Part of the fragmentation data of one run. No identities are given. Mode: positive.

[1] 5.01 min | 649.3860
m/z 89.0608 ... 399, 133.0863 ... 999, 175.0968 ... 218, 177.1120 ... 360, 221.1400 ... 151, 325.1148 ... 136, 365.2016 ... 113, 514.1052 ... 149, 545.2914 ... 292, 545.7769 ... 170, 545.7943 ... 149, 547.3338 ... 166, 597.3539 ... 191, 606.2974 ... 122.

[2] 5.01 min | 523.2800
m/z 87.0450 ... 257, 89.0598 ... 442, 89.0661 ... 354, 111.0445 ... 328, 130.0959 ... 437, 133.0860 ... 999, 133.0947 ... 355, 151.0953 ... 304, 151.1264 ... 233, 207.0719 ... 296, 265.1197 ... 257, 266.1232 ... 257, 338.2053 ... 328, 375.1679 ... 247.

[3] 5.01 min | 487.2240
m/z 87.0466 ... 106, 112.1114 ... 57, 147.0580 ... 78, 207.0626 ... 69, 215.0889 ... 53, 229.0495 ... 72, 255.0894 ... 94, 273.0957 ... 999, 274.1074 ... 58, 367.1568 ... 55, 416.2625 ... 65, 429.1347 ... 96, 469.2549 ... 86, 470.2536 ... 65.

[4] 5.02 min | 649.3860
m/z 89.0610 ... 233, 127.0801 ... 204, 128.1095 ... 164, 133.0864 ... 999, 134.0902 ... 218, 177.1089 ... 469, 219.1224 ... 209, 285.2056 ... 179, 365.1932 ... 260, 367.7003 ... 230, 376.1991 ... 212, 428.2941 ... 300, 545.2798 ... 254, 547.3300 ... 345.

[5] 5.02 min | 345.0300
m/z 140.1468 ... 296, 145.1086 ... 149, 149.0235 ... 999, 149.0610 ... 309, 171.0026 ... 174, 171.0100 ... 144, 207.0592 ... 173, 207.0694 ... 279, 211.0698 ... 143, 229.0511 ... 143, 264.1574 ... 138, 284.0689 ... 539, 305.0988 ... 290, 330.0714 ... 203.

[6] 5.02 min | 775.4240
m/z 365.1178 ... 27, 380.1592 ... 11, 430.1896 ... 9, 453.0411 ... 9, 576.2803 ... 27, 582.7057 ... 15, 592.2499 ... 16, 677.2239 ... 10, 684.4321 ... 11, 711.8552 ... 9, 757.2269 ... 14, 758.3229 ... 16, 758.3732 ... 16, 775.4324 ... 999.

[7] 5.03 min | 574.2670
m/z 136.0180 ... 341, 207.0653 ... 428, 208.1418 ... 329, 240.1192 ... 329, 379.2440 ... 341, 414.2146 ... 670, 466.7279 ... 422, 476.7054 ... 521, 492.2364 ... 360, 493.1210 ... 366, 545.2872 ... 999, 545.3140 ... 330, 557.2538 ... 732, 567.4514 ... 385.

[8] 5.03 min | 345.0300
m/z 149.0240 ... 999, 149.0607 ... 166, 159.0804 ... 148, 164.0732 ... 214, 171.0066 ... 160, 203.0287 ... 112, 207.0670 ... 659, 229.0536 ... 141, 247.1488 ... 146, 263.0238 ... 119, 263.0890 ... 124, 263.1411 ... 115, 284.0672 ... 319, 330.0756 ... 319.

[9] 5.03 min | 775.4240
m/z 179.0935 ... 11, 434.1854 ... 15, 491.1911 ... 15, 492.0748 ... 11, 507.1422 ... 11, 529.8115 ... 17, 543.8232 ... 11, 550.1609 ... 34, 558.6142 ... 12, 585.0874 ... 12, 696.8293 ... 13, 759.1525 ... 18, 767.3295 ... 14, 775.4314 ... 999.

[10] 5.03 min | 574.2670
m/z 133.0884 ... 250, 149.0263 ... 313, 207.0632 ... 388, 265.1075 ... 253, 271.0542 ... 281, 411.0540 ... 257, 414.2061 ... 202, 422.6861 ... 210, 488.1028 ... 246, 517.1268 ... 420, 545.2705 ... 309, 545.2878 ... 999, 545.7860 ... 905, 557.2540 ... 218.

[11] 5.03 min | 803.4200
m/z 207.0719 ... 6, 803.4246 ... 999.

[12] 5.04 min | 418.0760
m/z 121.0318 ... 243, 149.0222 ... 999, 149.0310 ... 304, 204.9881 ... 213, 207.0596 ... 243, 207.0696 ... 591, 208.0681 ... 86, 213.0087 ... 83, 245.0480 ... 136, 258.9908 ... 158, 263.0262 ... 338, 317.0283 ... 105, 335.0484 ... 105, 361.0228 ... 233.

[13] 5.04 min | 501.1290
m/z 149.0239 ... 220, 167.0341 ... 107, 204.9842 ... 132, 207.0659 ... 999, 208.0686 ... 78, 258.9954 ... 104, 263.0233 ... 226, 265.1071 ... 225, 317.0345 ... 147, 321.0592 ... 61, 361.0247 ... 304, 362.0276 ... 73, 419.0703 ... 70, 437.0760 ... 169.

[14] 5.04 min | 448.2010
m/z 99.0095 ... 446, 114.0910 ... 637, 142.1245 ... 524, 149.0275 ... 885, 170.1169 ... 435, 207.0664 ... 999, 218.1253 ... 467, 240.1267 ... 397, 248.0752 ... 489, 255.1059 ... 418, 262.1405 ... 475, 287.1446 ... 446, 366.1966 ... 900, 430.1772 ... 432.

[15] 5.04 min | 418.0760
m/z 149.0237 ... 999, 150.0262 ... 91, 154.9665 ... 85, 204.9803 ... 264, 207.0672 ... 649, 208.0688 ... 105, 229.0423 ... 85, 258.9883 ... 120, 263.0160 ... 118, 263.0297 ... 280, 317.0255 ... 85, 361.0227 ... 191, 362.0269 ... 104, 379.0396 ... 76.

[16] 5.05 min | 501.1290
m/z 149.0225 ... 183, 149.0314 ... 87, 167.0343 ... 148, 204.9821 ... 115, 207.0663 ... 999, 258.9944 ... 61, 263.0242 ... 205, 265.1057 ... 162, 265.1176 ... 53, 317.0303 ... 95, 361.0237 ... 376, 362.0310 ... 92, 419.0674 ... 69, 437.0777 ... 136.

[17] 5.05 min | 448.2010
m/z 149.0239 ... 933, 203.1224 ... 652, 207.0661 ... 999, 215.0928 ... 553, 230.1638 ... 652, 243.0866 ... 636, 263.0235 ... 972, 265.1053 ... 730, 317.1190 ... 545, 322.2136 ... 644, 366.1066 ... 561, 366.1498 ... 558, 391.1106 ... 586, 393.7268 ... 958.

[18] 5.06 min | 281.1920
m/z 72.0460 ... 115, 99.0496 ... 91, 99.0578 ... 177, 100.1117 ... 70, 117.0647 ... 554, 117.0728 ... 189, 149.0251 ... 158, 154.0854 ... 57, 172.1315 ... 218, 172.1465 ... 65, 199.1439 ... 999, 200.1072 ... 59, 200.1526 ... 113, 207.0640 ... 57.

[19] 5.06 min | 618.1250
m/z 149.0183 ... 44, 149.0257 ... 111, 207.0641 ... 91, 231.9868 ... 45, 277.9901 ... 69, 341.9850 ... 185, 361.0281 ... 68, 368.9687 ... 69, 385.9733 ... 999, 386.9777 ... 182, 400.0259 ... 492, 401.0372 ... 85, 426.0098 ... 82, 444.0120 ... 41.

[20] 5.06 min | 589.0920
m/z 149.0235 ... 108, 181.0523 ... 119, 357.0205 ... 999, 358.0204 ... 81, 393.0840 ... 87, 393.1002 ... 111, 397.0471 ... 138, 415.0580 ... 81, 437.0802 ... 599, 437.1081 ... 81, 438.0855 ... 229, 455.0888 ... 234, 455.1069 ... 309, 456.0986 ... 165.

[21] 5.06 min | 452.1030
m/z 149.0227 ... 749, 207.0658 ... 999, 208.0719 ... 153, 220.9574 ... 151, 235.0629 ... 87, 260.0491 ... 100, 265.1055 ... 130, 278.9895 ... 145, 279.0032 ... 88, 280.9728 ... 79, 297.0008 ... 95, 307.0661 ... 93, 370.1337 ... 159, 408.1269 ... 82.

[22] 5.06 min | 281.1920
m/z 90.0579 ... 87, 99.0526 ... 62, 99.0576 ... 125, 117.0670 ... 453, 117.0760 ... 112, 139.1219 ... 65, 149.0220 ... 93, 172.1340 ... 66, 199.1465 ... 999, 200.1502 ... 70.

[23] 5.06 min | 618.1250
m/z 149.0274 ... 178, 207.0623 ... 57, 207.0716 ... 60, 277.9883 ... 108, 341.9879 ... 69, 341.9999 ... 45, 368.9751 ... 110, 385.9731 ... 999, 386.9779 ... 175, 400.0231 ... 401, 400.0437 ... 72, 401.0205 ... 102, 426.0060 ... 84, 444.0161 ... 81.

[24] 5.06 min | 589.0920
m/z 133.0881 ... 86, 149.0235 ... 113, 207.0746 ... 115, 357.0192 ... 999, 357.0329 ... 388, 358.0239 ... 204, 393.0957 ... 301, 397.0494 ... 244, 415.0653 ... 113, 437.0801 ... 818, 438.0836 ... 123, 441.7173 ... 82, 455.0958 ... 544, 456.0983 ... 77.

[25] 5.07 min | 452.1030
m/z 149.0231 ... 473, 207.0656 ... 999, 208.0704 ... 160, 220.9581 ... 75, 224.1385 ... 79, 263.0291 ... 100, 265.1049 ... 96, 278.9956 ... 122, 281.0032 ... 106, 306.0564 ... 135, 334.0639 ... 95, 370.1308 ... 116, 370.1631 ... 97, 434.3044 ... 75.

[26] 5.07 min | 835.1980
m/z 361.0219 ... 210, 437.0779 ... 999, 438.0813 ... 116, 817.1898 ... 105, 818.1938 ... 42, 835.2005 ... 378.

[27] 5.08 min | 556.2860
m/z 89.0632 ... 816, 193.0578 ... 408, 193.0924 ... 380, 208.0728 ... 375, 217.1063 ... 375, 261.1336 ... 347, 265.1084 ... 527, 305.1580 ... 441, 393.2091 ... 474, 460.0258 ... 353, 499.2598 ... 617, 513.2574 ... 584, 538.3021 ... 358, 556.2778 ... 999.

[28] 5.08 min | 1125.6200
m/z 706.2777 ... 540, 767.2230 ... 861, 906.6287 ... 999, 1078.3534 ... 735.

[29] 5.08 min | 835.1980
m/z 361.0244 ... 326, 437.0760 ... 999, 438.0726 ... 75, 438.0892 ... 86, 817.1926 ... 95, 818.1909 ... 96, 835.2035 ... 588.

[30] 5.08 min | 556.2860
m/z 84.9195 ... 500, 89.0588 ... 454, 89.0649 ... 484, 133.0878 ... 999, 261.1345 ... 431, 305.1569 ... 999, 323.1749 ... 545, 391.1971 ... 462, 393.2113 ... 780, 435.0858 ... 446, 477.2353 ... 560, 492.2116 ... 651, 496.1972 ... 492, 499.2604 ... 469.

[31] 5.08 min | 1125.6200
m/z 791.6547 ... 999, 906.3504 ... 805, 909.7714 ... 894.

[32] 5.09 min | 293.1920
m/z 83.0827 ... 95, 83.0870 ... 90, 100.0390 ... 347, 100.0439 ... 139, 105.0198 ... 305, 105.0286 ... 117, 107.0550 ... 101, 112.1126 ... 999, 129.0676 ... 725, 167.0115 ... 94, 182.1164 ... 184, 187.1004 ... 305, 187.1103 ... 135, 211.1468 ... 703.

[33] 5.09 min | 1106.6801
m/z 133.0837 ... 176, 221.1348 ... 190, 287.1692 ... 93, 435.2419 ... 93, 463.2588 ... 108, 908.2332 ... 97, 1008.2688 ... 99, 1058.7207 ... 230, 1071.6500 ... 102, 1089.6199 ... 967, 1089.6587 ... 327, 1090.6425 ... 999, 1091.6543 ... 131, 1098.5503 ... 205.

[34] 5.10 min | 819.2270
m/z 421.1086 ... 999, 422.1125 ... 163.

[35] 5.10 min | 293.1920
m/z 100.0391 ... 294, 105.0205 ... 523, 105.0346 ... 121, 107.0486 ... 96, 112.0387 ... 134, 112.1130 ... 999, 129.0671 ... 913, 182.1183 ... 195, 187.1004 ... 545, 188.1027 ... 102, 211.0018 ... 111, 211.1475 ... 559, 212.1132 ... 77, 212.1426 ... 61.

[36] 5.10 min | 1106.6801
m/z 313.1571 ... 68, 331.1812 ... 87, 397.1359 ... 66, 445.2603 ... 97, 479.0919 ... 78, 556.7507 ... 76, 621.3043 ... 78, 696.1146 ... 78, 856.3041 ... 125, 909.1471 ... 73, 1089.6118 ... 857, 1089.6426 ... 999, 1090.6185 ... 268, 1090.6516 ... 606.

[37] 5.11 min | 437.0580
m/z 149.0249 ... 162, 204.9968 ... 95, 207.0658 ... 193, 208.0718 ... 95, 254.2094 ... 999, 254.2206 ... 486, 255.2165 ... 213, 258.9959 ... 87, 275.2149 ... 123, 302.1735 ... 80, 355.1009 ... 87, 356.1516 ... 132, 377.1737 ... 74, 379.1345 ... 74.

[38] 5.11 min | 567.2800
m/z 133.0872 ... 999.

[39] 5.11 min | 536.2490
m/z 89.0590 ... 281, 133.0868 ... 999, 140.0698 ... 117, 149.0248 ... 176, 150.0256 ... 151, 177.1094 ... 132, 177.1217 ... 106, 193.0482 ... 271, 207.0686 ... 196, 229.0537 ... 134, 237.0750 ... 109, 319.1619 ... 99, 364.0860 ... 111, 536.2429 ... 228.

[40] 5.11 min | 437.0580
m/z 98.1042 ... 106, 112.1159 ... 76, 149.0232 ... 234, 204.9778 ... 249, 207.0632 ... 86, 245.0293 ... 97, 254.2120 ... 999, 255.2096 ... 109, 255.2197 ... 145, 275.2082 ... 79, 317.0394 ... 170, 356.1273 ... 73, 356.1549 ... 106, 389.1975 ... 97.

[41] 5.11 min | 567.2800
m/z 133.0870 ... 999, 293.0789 ... 545, 335.2042 ... 502.

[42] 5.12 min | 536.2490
m/z 89.0595 ... 412, 89.0643 ... 397, 114.0967 ... 242, 133.0866 ... 999, 140.0739 ... 537, 149.0225 ... 518, 149.0320 ... 406, 177.1116 ... 313, 193.0475 ... 555, 207.0604 ... 339, 237.0790 ... 376, 239.1625 ... 391, 265.1200 ... 415, 281.1054 ... 246.

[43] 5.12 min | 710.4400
m/z 89.0593 ... 280, 131.0659 ... 76, 131.0745 ... 94, 133.0864 ... 999, 175.1012 ... 83, 177.1134 ... 581, 221.1410 ... 108, 265.1676 ... 91, 353.2256 ... 68, 367.2351 ... 59, 371.2192 ... 60, 455.2905 ... 58, 693.4501 ... 74, 694.4440 ... 57.

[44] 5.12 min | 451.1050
m/z 149.0239 ... 999, 150.0247 ... 95, 165.0242 ... 66, 167.0276 ... 93, 167.0377 ... 153, 207.0672 ... 921, 208.0727 ... 99, 220.9526 ... 251, 254.2121 ... 428, 254.2294 ... 111, 265.1025 ... 65, 278.9939 ... 167, 355.1319 ... 70, 368.9658 ... 227.

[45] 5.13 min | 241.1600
m/z 77.0399 ... 229, 79.0541 ... 324, 81.0706 ... 783, 98.0971 ... 999, 143.1202 ... 508, 156.0936 ... 150, 159.0919 ... 197, 159.1036 ... 518, 169.0892 ... 260, 170.0707 ... 184, 182.1000 ... 136, 199.0781 ... 178, 221.0816 ... 199, 223.1840 ... 142.

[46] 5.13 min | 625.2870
m/z 207.0649 ... 945, 208.1181 ... 522, 245.1621 ... 612, 316.0780 ... 486, 331.7478 ... 477, 389.2086 ... 603, 442.1468 ... 441, 476.1247 ... 792, 477.2173 ... 819, 477.2396 ... 999, 535.2401 ... 441, 545.3137 ... 405, 607.2856 ... 423, 608.3837 ... 414.

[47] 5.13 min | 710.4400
m/z 89.0577 ... 100, 89.0629 ... 131, 131.0714 ... 136, 133.0856 ... 999, 175.0950 ... 103, 177.1157 ... 652, 221.1418 ... 304, 309.1917 ... 125, 323.2186 ... 107, 353.2202 ... 93, 353.2379 ... 92, 367.2291 ... 106, 693.4342 ... 231, 710.4296 ... 97.

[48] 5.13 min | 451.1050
m/z 121.0302 ... 93, 149.0242 ... 999, 150.0293 ... 56, 167.0314 ... 137, 207.0662 ... 591, 208.0694 ... 66, 220.9539 ... 364, 254.2058 ... 198, 254.2205 ... 231, 265.1122 ... 123, 278.9956 ... 340, 280.9968 ... 43, 368.9606 ... 56, 368.9767 ... 191.

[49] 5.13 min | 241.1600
m/z 81.0695 ... 999, 98.0967 ... 579, 143.1182 ... 358, 149.0249 ... 116, 159.0990 ... 328, 161.0703 ... 141, 169.0871 ... 123, 169.0963 ... 126, 170.0990 ... 197, 181.0706 ... 146, 224.0768 ... 116, 225.1166 ... 355, 226.0907 ... 133, 226.1274 ... 242.

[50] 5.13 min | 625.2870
m/z 201.0659 ... 173, 207.0633 ... 147, 221.9636 ... 163, 314.1199 ... 144, 325.1120 ... 160, 347.0768 ... 154, 361.0154 ... 150, 449.2200 ... 147, 459.0900 ... 163, 477.2285 ... 999, 477.2513 ... 165, 503.9435 ... 195, 569.2114 ... 387, 589.2322 ... 163.

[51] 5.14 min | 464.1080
m/z 149.0232 ... 638, 167.0349 ... 209, 197.0161 ... 218, 204.9813 ... 999, 206.0227 ... 491, 207.0661 ... 809, 208.0667 ... 139, 235.0434 ... 202, 263.0231 ... 285, 264.0664 ... 224, 265.1074 ... 288, 352.9989 ... 165, 363.0422 ... 487, 429.0460 ... 224.

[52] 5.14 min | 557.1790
m/z 139.0763 ... 144, 141.0734 ... 147, 207.0645 ... 151, 207.0725 ... 158, 230.0967 ... 159, 284.7267 ... 197, 393.1297 ... 164, 409.1665 ... 150, 409.1878 ... 999, 429.1428 ... 241, 476.2434 ... 147, 499.2527 ... 306, 540.2898 ... 177, 540.3839 ... 174.

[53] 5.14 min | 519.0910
m/z 89.0579 ... 74, 149.0219 ... 85, 189.0613 ... 50, 207.0676 ... 350, 265.1084 ... 999, 266.1109 ... 152, 313.1187 ... 40, 345.1640 ... 52, 445.1330 ... 42, 501.1093 ... 58, 501.1919 ... 45, 519.0983 ... 264.

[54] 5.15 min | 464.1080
m/z 149.0254 ... 644, 167.0338 ... 246, 197.0224 ... 309, 204.9802 ... 741, 206.0230 ... 730, 207.0666 ... 999, 208.0738 ... 129, 235.0435 ... 328, 264.0620 ... 184, 265.1092 ... 346, 363.0389 ... 470, 411.0523 ... 125, 429.0413 ... 103, 429.0614 ... 146.

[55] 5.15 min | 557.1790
m/z 153.0931 ... 392, 207.0668 ... 515, 251.1692 ... 293, 265.1024 ... 410, 351.1634 ... 305, 355.1125 ... 305, 363.1010 ... 328, 409.1712 ... 326, 409.1903 ... 999, 413.2354 ... 457, 506.7190 ... 340, 509.1654 ... 305, 539.3065 ... 398, 539.7927 ... 351.

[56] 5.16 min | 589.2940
m/z 207.0665 ... 709, 357.0163 ... 999.

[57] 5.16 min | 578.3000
m/z 89.0601 ... 885, 133.0858 ... 526, 149.0245 ... 999, 156.0854 ... 610, 217.1093 ... 532, 257.1788 ... 549, 265.1348 ... 503, 287.1473 ... 503, 332.0850 ... 473, 349.1831 ... 831, 393.2142 ... 564, 437.2446 ... 549, 470.2448 ... 501, 478.2470 ... 518.

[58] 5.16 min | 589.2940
m/z 589.2407 ... 6, 589.2638 ... 6, 589.3109 ... 999.

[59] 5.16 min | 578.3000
m/z 89.0601 ... 370, 122.0259 ... 124, 133.0852 ... 502, 156.1121 ... 124, 207.0693 ... 503, 207.0813 ... 124, 217.1101 ... 131, 223.0189 ... 127, 261.1293 ... 189, 265.1065 ... 230, 305.1560 ... 316, 521.2601 ... 202, 557.3242 ... 139, 578.3053 ... 999.

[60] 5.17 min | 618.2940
m/z 207.0658 ... 148, 336.0295 ... 176, 385.9746 ... 999, 386.9865 ... 167, 400.0197 ... 188, 422.0146 ... 138, 444.0165 ... 181, 444.0347 ... 128, 445.0234 ... 144, 502.0628 ... 146, 560.1063 ... 203, 560.7282 ... 121, 589.3171 ... 716, 589.8071 ... 282.

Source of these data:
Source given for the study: cover crops
Preparation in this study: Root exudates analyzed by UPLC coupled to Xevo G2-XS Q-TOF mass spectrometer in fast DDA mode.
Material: root exudate
Dataset: CoverCrop RootExudates LCMS/MS DDA
Keywords: cover crops
